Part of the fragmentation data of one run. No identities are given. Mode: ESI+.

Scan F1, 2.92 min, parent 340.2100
STRONG, over 20%	80.0533 89.0590 102.0678 124.0816 133.0848 155.0995 177.1113 225.0538 243.0626 323.0904
MEDIUM, 5 to 20%	90.0642 111.0718 123.0756 169.0650 178.1167 182.0836 197.0617 199.0753 199.1306 213.0558 221.1542 226.0500 227.0711 231.0853 235.0733 277.0859 295.0939 324.0928

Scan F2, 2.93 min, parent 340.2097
STRONG, over 20%	80.0532 89.0578 102.0673 124.0804 133.0844 155.0963 177.1136 197.0633 225.0535 243.0640 323.0927
MEDIUM, 5 to 20%	87.0457 115.0742 139.0528 141.0711 146.0922 178.1214 181.0606 195.0815 213.0531 215.0839 221.0909 221.1409 231.0847 235.0766 243.1516 324.0906 325.1133

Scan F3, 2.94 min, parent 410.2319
STRONG, over 20%	89.0584 103.0379 127.0352 133.0850 151.1142 177.1073 178.1107 189.1069 195.1183 247.1303 283.1689 349.1853 393.2081
MEDIUM, 5 to 20%	87.0434 139.0882 153.0827 199.0629 221.1376 225.0560 249.1108 269.1424 280.1698 305.1531 361.1901 364.1173 391.2261 399.2440 408.1992

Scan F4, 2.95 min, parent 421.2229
STRONG, over 20%	421.2231
MEDIUM, 5 to 20%	167.0701 418.7123
WEAK, up to 5%	123.0410 151.0390 153.0499 173.0561 189.0680 203.0704 203.0957 217.0852 219.0324 235.1022 251.1600 265.1099 311.0421 331.1152 355.1698 371.1505 379.1592 387.1779 393.2001 405.1983 410.2332 410.7348 419.1764 419.2207 419.2480

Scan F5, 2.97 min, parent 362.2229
STRONG, over 20%	89.0584 124.0789 133.0846 146.0937 155.0980 177.1126
MEDIUM, 5 to 20%	80.0535 87.0419 102.0671 168.1083 178.1128 199.1251 221.1382
WEAK, up to 5%	85.0288 134.0927 156.1055 164.1038 175.0938 212.0784 219.1259 238.1384 239.1451 243.1533 261.0764 265.1674 269.0458 278.0750 327.1847

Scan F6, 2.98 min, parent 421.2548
STRONG, over 20%	89.0578 133.0856 177.1148
MEDIUM, 5 to 20%	90.0624 101.0593 123.0449 131.0691 145.0845 161.0961 167.0671 183.1095 189.1124 192.1169 199.1268 205.1237 214.1311 221.1053 225.0752 233.1442 295.1794 315.0772 327.2216 339.1987 371.2315 383.2229 408.2245 415.2527 419.2127

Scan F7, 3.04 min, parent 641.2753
STRONG, over 20%	211.0753 253.0859 279.1380 297.1485 311.1283 329.1387
MEDIUM, 5 to 20%	212.0779 225.0909 237.0902 251.1065 261.1267 269.1169 275.1070 291.1007 293.1176 309.1125 312.1310 330.1433
WEAK, up to 5%	165.0692 183.0810 199.0760 223.0746 233.0968 238.0935 254.0886 267.1012 280.1425 298.1523

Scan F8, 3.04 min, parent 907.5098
STRONG, over 20%	907.5087
WEAK, up to 5%	90.0630 133.0846 181.0486 237.0800 344.0984 392.1293 407.2097 577.2336 583.6493 592.1667 599.2242 886.5428 887.5543 903.4677 903.5605 904.5466 905.4885 905.9139

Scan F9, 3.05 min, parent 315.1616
STRONG, over 20%	211.0739 237.0904 238.0962 261.1255 279.1368 280.1401 297.1487
MEDIUM, 5 to 20%	133.0647 155.0861 165.0681 169.0639 181.0638 189.0686 191.0882 194.0739 195.0756 199.0743 203.0802 208.0872 212.0802 213.0910 219.0843 221.0950 223.0753 225.0897 250.0983 251.1065 298.1543

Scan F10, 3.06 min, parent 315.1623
STRONG, over 20%	211.0770 219.0815 225.0879 237.0906 261.1281 279.1377 280.1420 297.1500
MEDIUM, 5 to 20%	99.0788 107.0490 133.0654 165.0692 167.0871 178.0753 183.0860 191.0883 197.0984 199.0778 213.0916 218.0723 223.0739 233.0936 238.0966 239.0692 251.1036 269.1169 298.1425 313.1433

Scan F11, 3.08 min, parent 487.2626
STRONG, over 20%	484.2519 487.2617
MEDIUM, 5 to 20%	89.0593 476.2729 484.7534 485.2571
WEAK, up to 5%	133.0874 144.0701 145.0971 177.1102 189.1119 194.1039 203.1088 235.0756 249.1420 261.1376 269.1565 282.1541 334.1323 393.1997 405.2094 432.2506 437.2355 449.2397 454.7669 462.2475 476.7747 481.2673

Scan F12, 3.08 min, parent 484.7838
STRONG, over 20%	89.0574 133.0815 166.0910 247.1369 437.2442 449.2345 465.2754 476.2708 476.7745 483.2562
MEDIUM, 5 to 20%	172.0886 177.1154 194.1031 211.0743 219.1208 259.0979 261.0932 261.1320 269.1496 275.1524 291.1668 379.2159 393.2077 405.2157 462.2412 465.2404 477.2634 483.2011

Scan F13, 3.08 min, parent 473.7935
STRONG, over 20%	89.0580 133.0855 177.1133 221.1340 465.2834 472.2422
MEDIUM, 5 to 20%	101.0631 131.0737 144.0753 161.0975 189.1116 199.1275 210.1138 223.0783 258.1649 261.1326 302.6806 305.1487 317.1562 349.1844 371.2248 393.2127 394.2164 405.2168 449.2377 471.2379 471.2738 471.7650

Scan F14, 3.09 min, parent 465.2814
STRONG, over 20%	89.0586 133.0853 177.1112
MEDIUM, 5 to 20%	101.0592 102.0646 135.0986 145.0829 146.0946 153.0797 161.0944 175.0955 178.1153 187.0611 195.1267 205.1258 221.1251 236.1495 261.1403 265.1626 283.1711 295.1259 309.1991 361.1602 371.1963 383.2249 415.2461 463.2396 463.2543

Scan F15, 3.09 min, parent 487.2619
STRONG, over 20%	484.2481 487.2621
MEDIUM, 5 to 20%	133.0850 476.2704 484.7570 485.2547
WEAK, up to 5%	89.0580 137.0591 177.1106 199.0750 225.1189 247.1368 261.1377 269.1440 279.1399 291.1619 297.1453 298.1533 321.1210 329.1423 393.2011 405.2119 440.7388 449.2339 475.7650 476.7772 481.2513 485.7520

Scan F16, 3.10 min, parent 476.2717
STRONG, over 20%	89.0589 133.0873 145.0814 177.1116 214.1321 239.1496 280.1590 297.1463 305.1575 437.2330 449.2379 473.2607
MEDIUM, 5 to 20%	101.0587 211.0797 221.1358 223.0748 241.0815 251.1572 261.1290 270.1699 284.0629 289.1425 297.0775 298.1612 339.0876 393.2065 465.2816 474.2408

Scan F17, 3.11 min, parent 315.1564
STRONG, over 20%	131.0490 133.0639 199.0743 211.0751 225.0912 237.0912 279.1378 280.1421 297.1480
MEDIUM, 5 to 20%	107.0483 132.0562 177.0911 212.0809 253.1228 298.1522
WEAK, up to 5%	129.0699 134.0674 143.0865 149.0603 159.0793 171.0814 191.0831 191.1064 200.0797 213.0894 223.0720 226.0938 238.0969

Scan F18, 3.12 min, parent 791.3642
STRONG, over 20%	279.1376 297.1484 298.1520 315.1592
MEDIUM, 5 to 20%	211.0757 223.0746 237.0910 251.1071 280.1418 316.1613 477.2120
WEAK, up to 5%	133.0643 197.0582 199.0738 213.0900 219.0787 225.0903 238.0956 261.1279 299.1560

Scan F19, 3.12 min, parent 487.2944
STRONG, over 20%	87.0425 89.0583 101.0588 133.0851 177.1125 280.1683 334.1317
MEDIUM, 5 to 20%	90.0626 99.0436 134.0896 139.0870 145.0790 155.0726 161.0979 187.0963 189.1112 211.0696 215.1329 221.1382 236.1390 247.1255 279.1359 297.1499 324.2061 327.1985 465.2834 484.2598 485.2367

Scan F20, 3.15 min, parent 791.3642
STRONG, over 20%	279.1378 297.1481 298.1517 315.1594
MEDIUM, 5 to 20%	211.0749 223.0753 237.0910 251.1067 280.1413 316.1634 477.2142
WEAK, up to 5%	197.0629 199.0758 213.0909 225.0909 238.0964 261.1263 281.1440 299.1502 478.2142

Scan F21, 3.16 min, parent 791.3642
STRONG, over 20%	279.1375 297.1481 298.1505 315.1576
MEDIUM, 5 to 20%	211.0733 213.0921 223.0748 237.0903 251.1057 261.1254 280.1404 316.1624 477.2119
WEAK, up to 5%	197.0594 199.0750 225.0833 250.0948 299.1505 441.1870

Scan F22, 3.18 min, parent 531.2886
STRONG, over 20%	531.2872
MEDIUM, 5 to 20%	89.0585 133.0876 481.2620 520.8007 528.2833 528.7829 529.2833
WEAK, up to 5%	177.1079 210.1247 221.1461 265.1537 284.1004 305.1043 314.1026 319.1719 319.1976 343.1280 361.1858 375.2024 393.2071 394.2220 421.1431 435.2175 437.2395 513.2829 520.3014 529.1609

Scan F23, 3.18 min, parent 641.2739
STRONG, over 20%	199.0751 211.0769 279.1370 281.1150 291.1014 297.1488 309.1119 327.1212 328.1242
MEDIUM, 5 to 20%	131.0477 133.0644 183.0828 212.0784 225.0933 237.0888 247.0749 249.0842 253.1216 263.1040 273.0897 280.1414 282.1207 292.1039 298.1500 299.1506 310.1148 311.1195 315.1536

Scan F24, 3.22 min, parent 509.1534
STRONG, over 20%	311.0598 346.0954 355.1027 507.2569 509.1516
MEDIUM, 5 to 20%	161.0982 201.1104 209.0767 211.0772 225.0594 225.0938 253.0922 291.0990 293.0554 309.1331 310.1116 314.0371 315.1382 323.0597 338.0887 347.1037 347.1483 348.1577 355.1503 365.0717 506.2634 507.1506 507.2173

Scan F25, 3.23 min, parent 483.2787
STRONG, over 20%	89.0587 133.0866 144.0765 166.0910 177.1137 188.1029 199.1251 210.1182 232.1283 481.2429
MEDIUM, 5 to 20%	155.0970 195.0908 201.1129 221.1378 225.0556 237.1482 243.1163 249.0929 254.1436 255.0779 261.1321 281.1139 283.1744 322.1194 328.2033 439.2420 449.1955 480.2462

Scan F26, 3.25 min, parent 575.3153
STRONG, over 20%	575.3138
MEDIUM, 5 to 20%	564.3199 564.8238 572.3033 572.8146
WEAK, up to 5%	87.0450 133.0865 134.0420 161.0641 189.0479 199.0627 211.0769 233.1325 249.0743 263.1097 267.0984 275.1476 286.0706 292.1179 313.1190 335.1808 413.1343 481.2601 520.1785 520.2985 565.9488 573.2554 573.3238

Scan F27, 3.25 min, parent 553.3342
STRONG, over 20%	89.0582 133.0852 177.1083 309.1887 551.2607
MEDIUM, 5 to 20%	80.0544 145.0901 148.0921 171.1050 178.1152 183.1226 189.1185 199.0857 211.1437 225.0906 241.1655 277.0799 279.1454 283.1636 295.0771 351.2119 370.1374 491.1925 503.2996 545.2935 550.2935 551.2980 551.3212

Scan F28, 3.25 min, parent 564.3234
STRONG, over 20%	89.0585 133.0844 177.1129 561.2979 564.3194
MEDIUM, 5 to 20%	134.0828 137.0603 181.0519 181.0895 191.0750 211.0822 268.0498 305.1572 307.1069 335.1976 349.1813 358.1455 371.1265 407.6669 420.7663 423.2473 445.2231 481.2610 497.3009 525.2811 552.7937 554.3054 561.2445

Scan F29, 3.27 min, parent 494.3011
STRONG, over 20%	87.0429 89.0588 133.0846 146.0946 177.1117 211.0745 243.1529 491.2607
MEDIUM, 5 to 20%	102.0678 111.0724 124.0825 168.1090 178.0715 181.0659 199.1252 209.1453 213.1113 221.1387 225.0907 255.0812 265.1669 299.1510 302.1298 313.0898 315.0798 353.2183 359.1255 371.2281

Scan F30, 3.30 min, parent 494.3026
STRONG, over 20%	89.0586 124.0794 133.0836 146.0956 155.1011 177.1101 221.1381 491.2472
MEDIUM, 5 to 20%	102.0678 134.0903 137.0577 150.0521 152.0281 155.0650 160.0857 161.1021 175.0961 181.0660 185.0804 187.1290 199.1229 256.1183 272.0775 361.0894 383.1658 457.2149 477.2364 491.1819

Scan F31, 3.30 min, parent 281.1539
STRONG, over 20%	107.0481 133.0625 147.0787 187.1112 281.1556
MEDIUM, 5 to 20%	81.0331 121.0625 125.0575 132.0587 134.0690 135.0792 139.0776 145.0678 155.1160 157.0100 161.0940 165.0875 183.1130 184.0415 193.0506 195.1057 199.0859 203.1006 211.0743 212.0900 225.0907 244.0897 279.1414

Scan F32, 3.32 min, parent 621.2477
STRONG, over 20%	211.0754 293.1170 311.1283 540.0052 619.3422
MEDIUM, 5 to 20%	183.0796 212.0769 213.0892 229.9231 245.9362 246.9192 247.9321 267.9421 269.9380 287.9479 289.9428 294.1192 312.1301 329.9573 331.9536 393.9695 413.9770 455.9871 475.9931 477.9876 541.0103 558.0177 585.2293

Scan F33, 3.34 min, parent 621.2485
STRONG, over 20%	211.0750 293.1169 311.1272 540.0056
MEDIUM, 5 to 20%	212.0793 213.0886 245.9363 267.9391 269.9348 275.1103 287.9463 289.9430 294.1184 309.9498 312.1311 329.9587 331.9515 393.9687 413.9744 415.9714 455.9888 457.9874 475.9935 477.9887 541.0090 558.0167 585.2218 619.3436

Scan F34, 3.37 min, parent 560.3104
STRONG, over 20%	560.3094
MEDIUM, 5 to 20%	177.1091 221.1398 243.1569 549.3134 549.8154 557.2968 557.8359
WEAK, up to 5%	89.0573 95.0468 102.0633 133.0840 144.0746 151.0506 155.0995 175.0940 210.1091 211.0727 216.0853 223.1311 245.1094 276.1530 355.0955 428.6805 557.8052 558.1667 558.2994 558.7948

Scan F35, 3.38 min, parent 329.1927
STRONG, over 20%	329.1930
MEDIUM, 5 to 20%	227.0718
WEAK, up to 5%	99.0442 114.0952 121.1022 125.0983 169.0685 175.0562 186.1165 201.0892 205.1136 213.0984 219.0887 223.0720 228.0315 243.0587 254.0874 268.0743 281.1834 293.1153 293.1771 293.2099 302.1430 309.0843 309.2063 310.1189 311.1240 327.1359

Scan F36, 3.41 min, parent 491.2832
STRONG, over 20%	473.2365 491.2821
MEDIUM, 5 to 20%	489.2220 489.2698
WEAK, up to 5%	137.0628 147.0426 153.0238 166.0875 176.0616 199.1507 211.0801 214.0861 229.0350 233.0824 307.0178 328.1166 330.2121 345.1345 385.6507 390.1347 391.2108 399.1052 411.1848 455.2367 459.1622 474.2272 474.2592 475.2334

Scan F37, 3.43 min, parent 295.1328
STRONG, over 20%	211.0750 219.0808 237.0924 295.1345
MEDIUM, 5 to 20%	117.0683 165.0708 166.0766 183.0782 189.0659 190.0747 191.0866 194.0762 199.0759 209.0955 212.0797 222.0751 225.0929 238.0995 241.0879 253.0846 253.1203 254.1267 279.1436
WEAK, up to 5%	128.0701 137.0616 220.0892 251.1051 293.1778

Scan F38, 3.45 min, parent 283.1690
STRONG, over 20%	107.0480 147.0796 189.1279
MEDIUM, 5 to 20%	97.0277 108.0513 117.0681 133.0629 137.0933 164.0752 171.0777 173.0925 197.0607 211.0773 212.0774 225.0913 227.0714 249.7702 265.1641 281.1557
WEAK, up to 5%	95.0452 121.0535 168.0577 190.1334 207.0780 218.0711 238.0916 239.1170 240.1054

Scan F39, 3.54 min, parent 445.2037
STRONG, over 20%	443.2227 445.2046
MEDIUM, 5 to 20%	89.0581 124.0787 133.0832 155.0969 177.1133
WEAK, up to 5%	80.0522 90.0692 111.0899 119.0790 125.0601 146.0909 163.1155 166.0974 168.1085 173.1174 175.0883 188.1073 199.1281 221.1382 250.0942 265.1707 275.1047 282.1540 369.2116 387.1999 427.2064

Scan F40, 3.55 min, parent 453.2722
STRONG, over 20%	215.1284 435.2581
MEDIUM, 5 to 20%	89.0583 133.0860 155.0991 177.1107 216.1297 259.1556 303.1815 347.2046 436.2584 451.2665 453.2785
WEAK, up to 5%	80.0546 125.0928 144.0786 166.0883 190.1198 197.1185 276.1638 283.1714 391.2383 435.1986 450.2570 451.2266

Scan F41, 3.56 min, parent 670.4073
STRONG, over 20%	89.0588 133.0853 177.1152 211.0714 221.0952 221.1362 243.1527 249.0962 267.0991 275.1033 291.0954 295.0936 307.0975 309.1103 309.1931 313.1107 314.1107 505.1692 517.1658 631.2037 633.2073 635.2288 649.1984 651.2181 667.3499 667.8890 668.3624 668.4042

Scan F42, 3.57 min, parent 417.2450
STRONG, over 20%	417.2461
MEDIUM, 5 to 20%	415.1923
WEAK, up to 5%	111.0748 123.0844 133.0838 165.1020 178.0602 185.1011 187.0748 193.0894 199.1331 207.1388 211.0882 218.0271 235.1001 249.0782 260.1858 263.1044 263.1435 286.1127 302.0691 346.2483 358.1275 359.2299 380.2278 382.2929 400.2683 403.1075

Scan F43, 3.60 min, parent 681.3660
STRONG, over 20%	681.3652
WEAK, up to 5%	177.1074 197.0637 210.1155 211.0796 215.1318 225.0528 233.0552 239.0685 249.0901 279.0687 281.0813 309.1172 339.0844 340.0838 351.2174 421.1238 493.2554 501.9081 564.3156 647.1927 660.4146 662.3446 663.2275 678.2466 678.3693 679.2809 679.3670

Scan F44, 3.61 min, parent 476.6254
STRONG, over 20%	80.0536 87.0429 89.0587 102.0674 124.0796 133.0863 144.0742 146.0932 155.0998 177.1128 199.1260 211.0718 221.1375 474.2399
MEDIUM, 5 to 20%	97.0641 107.0683 133.0441 168.1065 169.0527 178.1159 197.1212 219.1046 251.1671 275.1797 296.1840 399.1594 457.2540 474.7446

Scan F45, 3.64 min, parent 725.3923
STRONG, over 20%	725.3926
WEAK, up to 5%	126.0928 132.0732 167.0321 211.0781 216.1311 281.0597 317.1013 331.1342 381.1936 395.1634 411.1748 413.1427 420.0541 456.1694 504.1790 514.7374 531.2849 537.2839 546.6879 615.1669 683.2086 705.4229 721.4550 722.3288 722.3860 722.4301 723.2572

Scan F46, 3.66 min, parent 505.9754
STRONG, over 20%	89.0587 102.0680 124.0796 133.0861 146.0927 155.0969 177.1117 199.1247 221.1370
MEDIUM, 5 to 20%	99.0434 131.0712 134.0890 168.1082 175.0965 189.1076 213.0923 220.0823 237.0940 254.1465 265.1662 292.1463 319.0914 327.2075 353.1116 353.2264 375.2132 503.2694 504.2345

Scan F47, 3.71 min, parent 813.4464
STRONG, over 20%	813.4453
WEAK, up to 5%	117.0896 145.0847 177.1077 216.1294 217.1359 318.0976 330.0977 485.1605 493.1869 501.1475 501.1953 502.6591 503.1618 503.2140 575.3181 595.2027 619.2391 626.3394 656.2063 774.4682 809.4197 809.4883 809.9502 810.4729 811.4133 811.4765 811.5162

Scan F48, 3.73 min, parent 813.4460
STRONG, over 20%	813.4467
WEAK, up to 5%	89.0589 101.1091 133.0852 211.0707 215.1281 216.1329 277.1176 321.1192 333.1161 391.2204 409.2666 435.2605 496.1818 499.1918 503.6873 506.1674 523.2013 558.6885 592.3610 625.3340 715.1628 768.4559 809.4307 809.4961 810.5007 811.3770 811.4171

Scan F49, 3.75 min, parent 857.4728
STRONG, over 20%	857.4722
WEAK, up to 5%	133.0855 215.1298 216.1311 339.1242 669.3719 780.4572 830.8072 836.0197 836.4911 853.3080 853.4508 853.5224 854.5323 855.3978 855.4503 855.4979 855.5485

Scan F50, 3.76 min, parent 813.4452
STRONG, over 20%	813.4457
WEAK, up to 5%	89.0531 191.0701 211.0742 215.1256 216.1332 225.0499 277.1231 293.1011 305.1869 309.1220 321.1255 348.1308 361.1661 449.2500 451.1419 507.1744 511.1804 519.1591 575.2354 647.2485 729.4343 809.4327 809.4968 810.4322 811.3410 811.3973 811.4660

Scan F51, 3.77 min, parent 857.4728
STRONG, over 20%	857.4718
WEAK, up to 5%	137.0590 177.1059 193.0875 211.0754 215.1268 230.0663 259.1566 303.1798 304.1766 391.2355 495.2767 573.1282 581.3320 669.3643 836.4977 853.4380 853.5231 854.5180 855.4430 855.5245
